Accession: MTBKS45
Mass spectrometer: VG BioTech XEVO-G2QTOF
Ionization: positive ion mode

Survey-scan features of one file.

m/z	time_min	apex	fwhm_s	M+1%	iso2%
110.517	7.73	2.7e2	2	-	-
169.979	7.73	3.6e2	3	-	-
137.988	7.73	2.8e2	2	-	-
110.522	7.74	3.2e2	1	-	-
158.000	7.75	3.4e2	2	-	-
154.990	7.75	4.1e2	2	-	-
182.961	7.76	3.0e2	3	-	-
171.994	7.76	3.4e2	2	-	-
182.986	7.76	5.8e2	2	-	-
111.521	7.77	4.9e2	1	-	-
130.009	7.77	3.1e2	1	-	-
184.985	7.78	5.0e2	3	17	-
111.519	7.79	3.6e2	1	-	-
147.969	7.79	2.8e2	1	-	-
141.958	7.79	4.6e2	1	-	-
110.521	7.80	4.4e2	1	-	-
159.966	7.80	2.8e2	1	-	-
158.005	7.80	2.7e2	1	-	-
199.989	7.80	3.9e2	1	-	-
113.015	7.80	3.2e2	1	-	-
177.058	7.81	3.9e2	0	-	-
141.962	7.81	3.2e2	1	-	-
182.989	7.81	3.7e2	1	-	-
112.519	7.81	3.0e2	1	-	-
156.966	7.82	2.8e2	1	-	-
158.002	7.82	3.6e2	1	-	-
111.521	7.82	4.5e2	2	-	-
113.964	7.83	3.3e2	0	-	-
184.988	7.83	4.8e2	1	-	-
158.003	7.84	3.0e2	2	-	-
169.977	7.85	5.5e2	1	-	-
184.990	7.85	4.3e2	1	-	-
159.966	7.87	3.2e2	1	-	-
199.989	7.88	4.0e2	5	-	-
169.978	7.88	3.5e2	2	-	-
199.985	7.89	3.4e2	2	-	-
154.990	7.91	3.5e2	4	-	-
109.021	7.91	3.0e2	1	-	-
184.985	7.91	5.2e2	2	-	-
113.017	7.92	3.6e2	1	-	-
156.968	7.92	2.8e2	1	-	-
110.520	7.92	2.8e2	4	-	-
112.517	7.93	2.7e2	1	-	-
186.980	7.93	3.5e2	1	-	-
199.986	7.93	3.4e2	2	-	-
171.993	7.93	2.9e2	2	-	-
154.992	7.94	3.5e2	1	-	-
112.520	7.96	3.1e2	2	-	-
139.987	7.96	3.2e2	3	-	-
111.521	7.96	5.4e2	3	-	-
199.988	7.96	3.3e2	1	-	-
169.977	7.97	3.3e2	1	-	-
171.992	7.97	3.6e2	0	-	-
159.966	7.98	3.4e2	2	-	-
171.150	7.98	2.9e2	1	-	-
141.961	8.00	4.4e2	1	-	-
199.987	8.00	3.6e2	2	-	-
113.964	8.00	3.6e2	2	-	-
112.518	8.01	2.8e2	2	-	-
110.522	8.02	4.4e2	1	-	-
128.951	8.02	3.5e2	2	-	-
186.980	8.02	3.1e2	1	-	-
169.977	8.02	2.9e2	1	-	-
199.991	8.03	3.6e2	2	-	-
137.987	8.03	3.0e2	1	-	-
139.988	8.03	3.6e2	2	-	-
113.017	8.03	3.4e2	1	-	-
169.981	8.04	3.2e2	1	-	-
184.984	8.04	4.4e2	3	-	-
158.003	8.04	3.1e2	5	-	-
143.957	8.04	3.1e2	1	-	-
128.952	8.06	3.6e2	1	-	-
113.017	8.06	2.8e2	4	-	-
141.959	8.07	4.9e2	6	-	-
141.956	8.07	3.5e2	1	-	-
171.993	8.07	3.0e2	1	-	-
327.009	8.07	2.9e2	1	-	-
110.521	8.08	3.3e2	0	-	-
171.153	8.08	2.8e2	1	-	-
199.987	8.09	3.9e2	1	-	-
184.960	8.09	2.7e2	0	-	-
110.521	8.10	3.6e2	1	-	-
199.991	8.10	4.1e2	1	-	-
141.956	8.10	4.5e2	1	-	-
112.518	8.10	3.6e2	1	-	-
182.986	8.11	6.4e2	3	-	-
154.991	8.11	5.0e2	4	-	-
110.520	8.11	2.9e2	1	-	-
169.977	8.12	3.7e2	1	-	-
130.009	8.13	2.8e2	3	-	-
112.519	8.13	3.2e2	1	-	-
137.987	8.14	5.1e2	1	-	-
141.957	8.14	3.7e2	1	-	-
113.018	8.14	3.1e2	1	-	-
199.988	8.14	3.9e2	2	-	-
158.001	8.15	2.9e2	1	-	-
139.988	8.16	3.9e2	4	-	-
128.952	8.16	3.6e2	0	-	-
110.521	8.16	3.1e2	2	-	-
111.522	8.16	4.4e2	1	-	-
171.995	8.17	3.4e2	2	-	-
279.091	8.19	3.0e2	2	-	-
130.008	8.20	2.7e2	0	-	-
199.985	8.20	2.8e2	3	-	-
113.964	8.20	3.3e2	3	-	-
110.519	8.20	2.8e2	3	-	-
223.986	8.21	2.7e2	2	-	-
112.520	8.22	4.0e2	1	-	-
199.988	8.23	3.2e2	1	-	-
111.522	8.23	6.5e2	1	-	-
186.982	8.23	3.4e2	2	-	-
171.994	8.23	3.1e2	1	-	-
128.951	8.23	3.2e2	3	-	-
141.958	8.24	3.4e2	1	-	-
158.003	8.24	3.0e2	4	-	-
156.968	8.24	3.1e2	1	-	-
139.988	8.24	3.4e2	1	-	-
158.006	8.24	2.8e2	1	-	-
110.520	8.25	3.3e2	2	-	-
111.521	8.25	5.4e2	1	-	-
113.962	8.25	2.8e2	1	-	-
223.990	8.26	2.7e2	1	-	-
141.959	8.26	4.6e2	3	-	-
110.521	8.27	3.4e2	1	-	-
171.147	8.27	4.0e2	0	-	-
113.018	8.28	2.8e2	1	-	-
171.993	8.28	3.9e2	2	-	-
195.993	8.30	2.7e2	1	-	-
112.520	8.31	3.1e2	3	-	-
128.952	8.31	2.8e2	3	-	-
199.988	8.31	3.3e2	3	-	-
159.966	8.32	2.8e2	1	-	-
113.017	8.33	3.3e2	1	-	-
154.991	8.34	4.7e2	3	-	-
184.987	8.34	5.4e2	1	-	-
141.962	8.35	3.9e2	1	-	-
184.983	8.35	4.5e2	1	-	-
139.989	8.36	3.7e2	2	-	-
171.149	8.36	2.8e2	2	-	-
158.002	8.36	4.2e2	1	-	-
128.948	8.37	2.9e2	1	-	-
169.976	8.37	2.9e2	3	-	-
110.520	8.38	3.6e2	3	-	-
113.018	8.38	3.3e2	1	-	-
112.516	8.38	3.3e2	1	-	-
157.999	8.38	2.9e2	1	-	-
111.521	8.38	5.1e2	1	-	-
186.983	8.38	3.2e2	1	-	-
130.967	8.39	6.6e2	1	-	-
158.003	8.39	4.5e2	1	-	-
154.993	8.39	4.3e2	1	-	-
112.519	8.40	3.0e2	1	-	-
139.987	8.40	4.0e2	1	-	-
184.982	8.41	3.2e2	1	-	-
199.987	8.41	3.2e2	1	-	-
186.981	8.42	3.1e2	2	-	-
139.988	8.43	2.8e2	2	-	-
128.951	8.43	3.9e2	4	-	-
199.989	8.43	3.2e2	2	-	-
113.964	8.43	3.1e2	3	-	-
110.519	8.43	2.9e2	1	-	-
171.150	8.43	2.7e2	1	-	-
111.524	8.44	4.0e2	1	-	-
137.987	8.44	3.2e2	1	-	-
227.034	8.45	2.9e2	2	-	-
171.994	8.45	3.2e2	0	-	-
154.992	8.46	5.2e2	1	-	-
112.520	8.46	4.4e2	1	-	-
111.520	8.46	3.3e2	1	-	-
139.993	8.46	2.7e2	1	-	-
223.190	8.47	3.6e2	2	-	-
128.952	8.47	3.5e2	1	-	-
169.977	8.47	3.1e2	3	-	-
184.008	8.47	3.2e2	2	-	-
129.127	8.48	6.5e2	2	-	-
199.991	8.48	3.1e2	1	-	-
139.988	8.48	3.6e2	1	-	-
223.192	8.48	3.3e2	1	-	-
110.520	8.48	3.3e2	1	-	-
182.985	8.48	5.3e2	4	-	-
111.522	8.49	6.4e2	2	-	-
111.117	8.49	3.2e2	4	-	-
154.989	8.49	5.2e2	0	-	-
129.126	8.50	5.8e2	1	-	-
141.959	8.50	4.9e2	4	15	34
130.967	8.51	6.6e2	1	-	-
139.986	8.51	3.4e2	1	-	-
169.978	8.51	2.9e2	2	-	-
112.515	8.52	3.7e2	1	-	-
199.987	8.52	3.0e2	2	-	-
139.986	8.52	4.5e2	0	-	-
158.004	8.52	4.1e2	1	-	-
158.000	8.53	3.8e2	1	-	-
113.963	8.53	3.1e2	1	-	-
154.991	8.54	3.9e2	4	-	-
182.987	8.54	5.0e2	2	-	-
139.993	8.54	2.7e2	1	-	-
112.518	8.54	4.0e2	1	-	-
171.151	8.55	2.7e2	3	-	-
199.988	8.55	3.2e2	2	-	-
113.016	8.55	4.1e2	1	-	-
112.521	8.56	3.4e2	3	-	-
169.977	8.57	3.1e2	1	-	-
182.985	8.57	5.5e2	1	-	-
186.983	8.59	4.7e2	2	-	-
199.987	8.59	3.0e2	1	-	-
111.523	8.59	5.7e2	1	-	-
182.983	8.59	4.6e2	2	-	-
113.964	8.60	3.2e2	2	-	-
182.987	8.60	5.8e2	2	-	-
130.969	8.60	3.6e2	1	-	-
158.002	8.60	3.4e2	1	-	-
111.519	8.60	2.9e2	1	-	-
154.990	8.60	2.8e2	2	-	-
113.017	8.61	4.8e2	3	-	-
140.994	8.61	3.3e2	1	-	-
139.984	8.61	2.9e2	1	-	-
171.994	8.62	2.9e2	1	-	-
186.981	8.62	3.5e2	1	-	-
141.959	8.63	5.6e2	2	-	-
128.950	8.63	2.9e2	2	-	-
154.990	8.63	3.6e2	2	-	-
110.521	8.63	4.0e2	1	-	-
158.003	8.64	3.3e2	0	-	-
139.988	8.64	3.9e2	3	-	-
158.006	8.65	2.8e2	1	-	-
128.950	8.65	2.9e2	1	-	-
141.959	8.66	4.6e2	5	-	-
112.519	8.67	3.2e2	2	-	-
111.118	8.67	5.0e2	1	-	-
220.176	8.68	2.8e2	1	-	-
199.171	8.68	3.3e2	2	-	-
182.986	8.68	6.4e2	6	-	-
171.150	8.69	2.9e2	2	-	-
199.167	8.69	3.7e2	2	-	-
139.985	8.69	3.6e2	1	-	-
111.116	8.70	6.0e2	4	-	-
158.002	8.71	2.9e2	2	-	-
169.977	8.71	3.1e2	1	-	-
223.990	8.72	3.0e2	1	-	-
111.521	8.72	6.2e2	3	-	-
130.966	8.72	5.0e2	3	-	-
141.957	8.72	4.4e2	2	-	-
111.521	8.74	5.7e2	3	-	-
186.980	8.74	3.1e2	1	-	-
110.518	8.75	4.0e2	1	-	-
171.147	8.75	2.7e2	2	-	-
137.986	8.75	2.7e2	2	-	-
154.991	8.76	3.8e2	5	-	-
223.990	8.77	2.7e2	1	-	-
128.950	8.77	3.4e2	1	-	-
223.986	8.78	2.8e2	2	-	-
113.016	8.79	3.2e2	1	-	-
140.995	8.81	3.0e2	1	-	-
158.001	8.81	3.2e2	1	-	-
110.521	8.82	4.0e2	1	-	-
130.965	8.83	4.0e2	1	-	-
171.149	8.83	3.3e2	1	-	-
111.518	8.83	4.2e2	1	-	-
113.016	8.83	3.6e2	2	-	-
199.987	8.84	3.0e2	3	-	-
112.519	8.84	3.7e2	3	-	-
182.962	8.84	2.8e2	1	-	-
112.520	8.87	5.1e2	1	-	-
154.990	8.87	3.4e2	2	-	-
111.522	8.87	5.9e2	4	-	-
171.153	8.87	2.7e2	0	-	-
158.002	8.88	3.4e2	2	-	-
128.950	8.88	3.3e2	1	-	-
186.980	8.88	4.1e2	1	-	-
181.121	8.88	3.3e2	2	-	-
111.521	8.89	5.3e2	2	-	-
113.017	8.89	3.4e2	3	-	-
223.987	8.89	3.3e2	1	-	-
139.990	8.90	3.7e2	1	-	-
213.153	8.90	3.2e2	1	-	-
110.521	8.90	4.7e2	1	-	-
113.964	8.91	3.6e2	1	-	-
111.522	8.92	5.3e2	1	-	-
169.975	8.92	3.3e2	1	-	-
113.015	8.93	3.8e2	1	-	-
171.993	8.93	2.7e2	2	-	-
141.958	8.94	4.5e2	3	-	-
128.950	8.94	3.8e2	2	-	-
154.990	8.95	3.3e2	3	-	-
109.022	8.95	2.7e2	1	-	-
110.519	8.96	3.5e2	1	-	-
139.987	8.97	4.8e2	2	-	-
111.521	8.97	6.2e2	2	-	-
158.000	8.97	3.0e2	1	-	-
375.212	8.98	3.1e2	2	-	-
113.963	8.98	3.2e2	1	-	-
368.302	8.99	5.4e2	2	-	-
113.014	8.99	4.4e2	1	-	-
174.128	8.99	2.7e2	1	-	-
110.521	8.99	3.6e2	1	-	-
359.235	8.99	2.7e2	1	-	-
186.980	9.00	3.5e2	4	-	-
182.984	9.00	5.3e2	2	-	-
131.531	9.01	2.7e2	1	-	-
158.002	9.01	2.9e2	2	-	-
141.983	9.01	2.8e2	4	-	-
171.149	9.02	2.9e2	3	-	-
518.319	9.02	2.8e2	2	15	-
368.297	9.02	4.4e2	2	-	-
130.966	9.02	4.5e2	2	-	-
140.995	9.02	2.7e2	1	-	-
182.988	9.03	3.8e2	1	-	-
113.017	9.04	3.5e2	3	-	-
112.518	9.04	3.8e2	2	-	-
137.987	9.05	2.9e2	1	-	-
131.532	9.05	2.7e2	1	-	-
182.961	9.07	2.8e2	1	-	-
114.017	9.08	2.8e2	1	-	-
354.285	9.09	3.1e2	2	-	-
186.984	9.10	3.5e2	3	-	-
141.958	9.10	4.0e2	1	-	-
154.990	9.11	3.2e2	5	-	-
130.967	9.12	3.5e2	2	-	-
223.988	9.13	2.9e2	2	-	-
171.150	9.13	3.1e2	1	-	-
140.996	9.13	2.8e2	0	-	-
112.519	9.13	4.9e2	1	-	-
141.959	9.13	3.7e2	1	-	-
110.520	9.13	3.1e2	1	-	-
182.985	9.14	5.6e2	3	-	-
140.993	9.14	2.7e2	1	-	-
186.982	9.16	4.5e2	1	-	-
171.990	9.16	3.0e2	1	-	-
100.511	9.17	2.7e2	1	-	-
141.958	9.17	4.3e2	1	-	-
171.148	9.17	3.0e2	1	-	-
140.995	9.17	3.8e2	1	-	-
112.521	9.17	2.9e2	2	-	-
186.984	9.17	3.6e2	1	-	-
182.962	9.18	3.4e2	3	-	-
182.988	9.18	3.0e2	1	-	-
113.016	9.19	3.8e2	2	-	-
158.001	9.21	2.8e2	2	-	-
130.966	9.21	4.2e2	3	-	-
195.994	9.21	2.9e2	3	-	-
158.004	9.22	3.9e2	2	-	-
186.981	9.23	4.1e2	3	-	-
110.521	9.24	3.7e2	1	-	-
149.988	9.24	2.7e2	0	-	-
130.966	9.24	3.1e2	2	-	-
143.962	9.25	2.7e2	1	-	-
113.017	9.25	3.3e2	1	-	-
141.961	9.25	3.0e2	1	-	-
112.518	9.26	4.4e2	3	-	-
182.985	9.26	4.9e2	1	-	-
140.995	9.27	2.8e2	3	-	-
143.958	9.28	3.8e2	0	-	-
186.976	9.29	2.8e2	1	22	-
141.961	9.29	3.3e2	1	-	-
186.981	9.29	4.7e2	3	13	-
154.991	9.29	3.2e2	4	-	-
139.988	9.29	4.8e2	2	-	-
110.520	9.30	3.1e2	3	-	-
141.957	9.31	4.3e2	3	-	-
113.017	9.32	4.6e2	1	-	-
154.994	9.32	3.1e2	1	-	-
171.153	9.33	2.8e2	1	-	-
130.970	9.33	2.7e2	1	-	-
139.988	9.33	6.1e2	2	-	-
130.967	9.33	3.0e2	1	-	-
141.983	9.34	2.7e2	1	-	-
171.150	9.34	3.0e2	1	-	-
158.005	9.35	3.4e2	1	-	-
139.987	9.35	3.8e2	2	-	-
110.521	9.35	3.1e2	2	-	-
182.983	9.35	4.2e2	1	-	-
139.987	9.37	5.4e2	2	-	-
141.982	9.38	3.5e2	3	-	-
195.993	9.38	3.1e2	1	-	-
130.965	9.38	2.8e2	2	-	-
113.017	9.39	3.7e2	4	-	-
182.986	9.40	4.3e2	2	-	-
201.206	9.41	3.4e2	1	-	-
186.954	9.41	6.5e2	1	-	-
158.003	9.41	2.8e2	1	-	-
241.881	9.41	2.7e2	1	-	-
140.994	9.42	2.8e2	1	-	-
223.989	9.42	3.0e2	1	-	-
201.200	9.42	2.7e2	1	-	-
131.533	9.42	3.0e2	2	-	-
156.991	9.42	2.8e2	1	-	-
130.967	9.43	3.1e2	1	-	-
182.984	9.43	4.3e2	3	-	-
141.957	9.43	3.3e2	1	-	-
182.958	9.43	3.3e2	1	-	-
112.519	9.44	4.5e2	1	-	-
110.522	9.44	3.3e2	2	-	-
143.961	9.45	2.8e2	1	-	-
154.990	9.46	3.4e2	1	-	-
141.960	9.46	4.3e2	1	-	-
186.982	9.47	4.1e2	1	-	-
140.996	9.47	3.8e2	1	-	-
112.520	9.47	4.7e2	2	-	-
182.986	9.48	4.0e2	1	-	-
